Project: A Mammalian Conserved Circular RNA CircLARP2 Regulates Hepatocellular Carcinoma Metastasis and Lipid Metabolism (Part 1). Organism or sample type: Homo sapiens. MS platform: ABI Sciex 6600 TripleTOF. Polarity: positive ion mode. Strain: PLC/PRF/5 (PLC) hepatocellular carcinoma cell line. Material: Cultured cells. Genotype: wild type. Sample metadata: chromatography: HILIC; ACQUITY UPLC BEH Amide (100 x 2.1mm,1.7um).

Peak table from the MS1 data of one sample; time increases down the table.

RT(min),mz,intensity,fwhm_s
1.24,297.195,1.8e6,4
1.31,412.338,1.3e7,7
1.31,434.383,9.6e6,7
1.31,542.322,4.2e6,7
1.31,304.284,1.7e6,9
1.32,368.312,2.0e7,7
1.32,320.255,1.4e7,10
1.32,343.331,5.3e6,7
1.32,290.283,4.6e6,7
1.32,328.320,3.3e6,7
1.32,336.229,2.3e6,9
1.32,341.315,2.1e6,5
1.34,284.294,2.2e7,7
1.35,664.459,1.7e6,11
1.37,280.263,1.4e7,10
1.39,263.236,2.1e6,13
1.39,286.273,1.8e6,6
1.40,324.286,5.2e6,8
1.40,390.108,2.2e6,7
1.41,301.140,1.4e7,6
1.41,530.346,6.1e6,7
1.41,272.294,5.2e6,8
1.41,279.231,2.9e6,15
1.41,431.097,1.6e6,6
1.42,468.307,1.0e7,7
1.43,258.278,2.7e7,7
1.43,209.080,3.1e6,5
1.43,200.200,2.6e6,7
1.43,242.283,2.3e6,8
1.43,468.330,2.1e6,11
1.43,507.270,2.1e6,5
1.43,342.167,2.0e6,6
1.43,213.113,1.6e6,16
1.45,279.158,1.8e7,5
1.45,445.255,9.2e6,10
1.45,596.333,4.4e6,7
1.45,485.288,4.4e6,6
1.45,324.216,3.7e6,5
1.45,302.143,2.7e6,6
1.45,385.272,2.7e6,7
1.45,328.356,1.8e6,6
1.46,398.325,2.6e7,9
1.46,318.299,1.5e7,10
1.46,237.138,1.1e7,6
1.46,522.318,4.9e6,8
1.46,590.320,3.7e6,7
1.46,461.229,2.3e6,9
1.48,554.286,4.9e6,7
1.48,360.977,2.2e6,6
1.48,272.106,2.2e6,6
1.48,268.263,2.0e6,10
1.49,516.305,6.5e6,9
1.49,548.274,3.5e6,8
1.49,228.268,3.4e6,8
1.49,570.255,1.8e6,9
1.51,526.291,1.8e7,8
1.51,572.333,4.2e6,7
1.51,358.979,3.7e6,7
1.52,544.338,2.2e7,8
1.52,495.256,1.1e7,7
1.52,332.330,7.2e6,6
1.52,443.239,4.2e6,8
1.52,314.341,3.6e6,7
1.52,273.090,2.9e6,7
1.52,452.276,2.6e6,7
1.52,310.158,2.5e6,6
1.52,511.251,2.4e6,7
1.52,678.477,2.1e6,8
1.52,566.320,2.1e6,7
1.52,722.503,1.7e6,7
1.52,452.312,1.6e6,8
1.54,316.320,2.2e7,7
1.54,466.315,3.7e6,6
1.54,425.213,2.2e6,7
1.54,448.289,1.6e6,7
1.55,398.362,4.7e6,8
1.57,570.354,1.1e7,7
1.57,532.354,8.3e6,8
1.57,634.451,2.4e6,8
1.57,530.287,2.3e6,8
1.59,520.339,1.9e7,9
1.59,354.336,1.3e7,9
1.59,502.292,8.3e6,8
1.59,298.273,6.1e6,13
1.59,343.331,5.0e6,9
1.59,284.294,4.7e6,7
1.59,386.325,4.5e6,8
1.59,590.425,2.3e6,9
1.59,542.320,2.2e6,8
1.59,524.273,1.9e6,8
1.59,548.333,1.6e6,7
1.60,280.263,5.4e6,8
1.60,482.323,3.6e6,9
1.60,339.289,1.6e6,15
1.63,528.308,2.0e6,9
1.65,546.398,1.7e6,10
1.68,462.414,3.8e6,9
1.68,412.341,2.5e6,8
1.70,508.339,9.5e6,10
1.70,440.370,4.5e6,7
